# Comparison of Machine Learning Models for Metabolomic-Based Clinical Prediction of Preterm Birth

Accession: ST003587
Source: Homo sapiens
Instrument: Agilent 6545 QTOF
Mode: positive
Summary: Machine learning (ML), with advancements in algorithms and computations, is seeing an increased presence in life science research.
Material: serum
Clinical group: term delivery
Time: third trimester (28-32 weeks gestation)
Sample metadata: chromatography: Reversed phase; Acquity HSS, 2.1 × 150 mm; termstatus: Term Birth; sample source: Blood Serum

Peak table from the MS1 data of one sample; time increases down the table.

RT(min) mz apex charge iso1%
4.53 210.008 5.4e2 - -
4.53 566.330 2.7e3 - -
4.53 608.340 1.8e3 - -
4.53 186.112 4.7e2 - -
4.54 197.115 1.1e3 - -
4.54 243.120 1.0e3 - -
4.54 560.808 5.2e2 2 69
4.54 321.121 4.0e2 - -
4.55 514.306 1.1e3 - -
4.55 986.571 7.2e2 - -
4.55 568.788 7.0e2 - -
4.55 568.538 6.3e2 2 67
4.55 541.815 6.0e2 2 75
4.55 857.486 4.8e2 - -
4.55 617.345 9.7e2 2 70
4.55 567.327 9.3e2 - -
4.55 166.086 8.7e2 - -
4.55 569.321 4.0e2 - -
4.56 639.358 6.1e2 - -
4.56 289.158 4.5e2 - -
4.56 623.354 4.5e2 - -
4.56 123.044 4.5e2 - -
4.56 985.570 1.2e3 - -
4.56 170.118 9.1e2 - -
4.56 560.316 4.1e2 - -
4.57 269.099 2.0e3 - -
4.57 229.106 1.8e3 - -
4.57 248.126 1.5e3 - -
4.57 596.289 6.9e2 3 100
4.57 163.550 4.6e2 - -
4.57 668.362 4.5e2 1 67
4.57 295.115 3.9e2 - -
4.57 294.691 7.4e2 2 49
4.57 188.128 5.1e2 - -
4.57 531.325 4.9e2 - -
4.57 616.342 4.8e2 - -
4.57 777.448 4.1e2 - -
4.58 386.204 2.4e3 1 21
4.58 588.374 2.3e3 1 28
4.58 253.141 7.1e2 - -
